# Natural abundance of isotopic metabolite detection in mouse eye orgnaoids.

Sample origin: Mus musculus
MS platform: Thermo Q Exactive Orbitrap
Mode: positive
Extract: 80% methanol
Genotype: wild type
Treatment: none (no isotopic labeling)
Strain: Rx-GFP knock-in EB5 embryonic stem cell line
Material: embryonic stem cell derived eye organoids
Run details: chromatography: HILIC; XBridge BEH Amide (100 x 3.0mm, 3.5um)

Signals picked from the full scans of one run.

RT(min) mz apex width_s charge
5.83 152.070 2.2e6 16 -
5.83 90.091 1.3e6 12 -
5.89 171.149 3.1e6 9 1
5.92 181.108 7.6e5 19 -
5.95 167.092 1.7e7 21 1
5.95 83.060 9.3e6 14 -
6.09 77.070 7.2e6 7 -
6.15 202.180 3.0e6 23 1
6.18 136.062 2.6e6 35 -
6.27 118.086 7.0e6 43 -
6.27 90.091 2.0e6 28 -
6.29 116.070 6.4e6 45 -
6.29 137.046 2.4e6 12 -
6.35 263.096 2.1e6 26 1
6.47 123.055 8.7e6 17 -
6.47 137.046 3.5e6 17 1
6.47 136.062 3.1e6 17 -
6.55 83.060 1.1e7 40 -
6.58 118.086 8.7e6 17 -
6.58 77.070 8.4e6 14 -
6.58 90.091 2.4e6 15 -
6.58 93.065 1.6e6 17 -
6.58 146.117 9.7e5 10 1
6.58 194.009 7.6e5 74 -
6.64 77.070 7.5e6 10 -
6.64 90.055 5.7e6 13 -
6.69 123.055 7.9e6 7 -
6.83 130.086 1.5e6 51 -
6.89 158.154 7.7e5 13 1
6.95 136.062 2.9e6 28 -
6.97 90.055 6.8e6 27 -
6.97 713.064 4.0e6 45 -
6.97 340.046 7.5e5 43 -
7.06 338.049 8.6e5 43 -
7.14 166.086 5.8e6 5 -
7.14 711.067 3.4e6 45 1
7.14 715.061 3.1e6 45 1
7.14 709.070 1.6e6 45 1
7.28 146.027 2.5e7 5 1
7.28 152.056 1.0e7 8 1
7.28 86.096 9.9e6 8 -
7.28 121.084 5.4e6 13 -
7.28 134.027 3.7e6 6 -
7.28 136.062 3.5e6 16 -
7.28 90.091 3.0e6 43 -
7.28 137.046 1.8e6 6 -
7.28 118.065 1.3e6 24 -
7.30 163.053 2.1e6 8 -
7.30 166.093 1.5e6 24 1
7.30 268.104 1.4e6 8 -
7.30 166.080 1.2e6 26 -
7.33 221.121 2.0e6 16 1
7.33 132.096 1.1e6 6 -
7.33 207.112 1.0e6 19 1
7.38 132.095 1.2e6 27 -
7.41 220.118 2.3e7 16 -
7.44 86.096 2.9e7 6 -
7.44 242.099 1.3e7 11 1
7.44 258.073 5.5e6 11 1
7.44 136.061 3.9e6 11 -
7.44 133.099 9.6e5 11 -
7.46 205.097 4.5e7 23 1
7.46 77.070 1.1e7 33 -
7.46 83.060 8.9e6 59 -
7.46 90.091 3.2e6 16 -
7.46 190.012 1.7e6 13 1
7.46 149.059 1.1e6 21 1
7.46 174.038 9.6e5 13 -
7.46 190.086 9.3e5 24 1
7.46 144.080 7.9e5 24 -
7.46 166.076 7.7e5 23 -
7.49 166.086 2.5e8 23 1
7.49 120.081 6.0e7 24 1
7.49 86.096 4.3e7 16 -
7.49 188.070 1.7e7 21 1
7.49 90.055 9.4e6 34 -
7.49 123.055 9.2e6 10 -
7.49 130.086 2.3e6 222 1
7.49 93.065 2.0e6 69 -
7.49 128.070 1.2e6 255 -
7.49 167.083 8.8e5 23 -
7.49 131.049 8.8e5 21 -
7.49 159.092 7.7e5 24 -
7.57 132.096 3.0e6 18 -
7.60 83.060 8.2e6 13 -
7.60 64.016 2.0e6 79 -
7.60 209.092 1.1e6 23 -
7.60 450.244 8.5e5 19 1
7.65 244.092 3.4e6 23 1
7.65 112.050 2.3e6 24 -
7.65 217.068 9.0e5 11 -
7.68 132.107 4.2e6 39 1
7.68 132.097 3.2e6 29 -
7.71 132.102 5.4e8 40 1
7.71 203.223 1.4e7 54 1
7.71 282.048 4.3e6 11 1
7.71 255.118 3.6e6 21 1
7.71 266.074 2.8e6 13 1
7.71 345.186 1.7e6 21 1
7.71 133.099 1.5e6 21 1
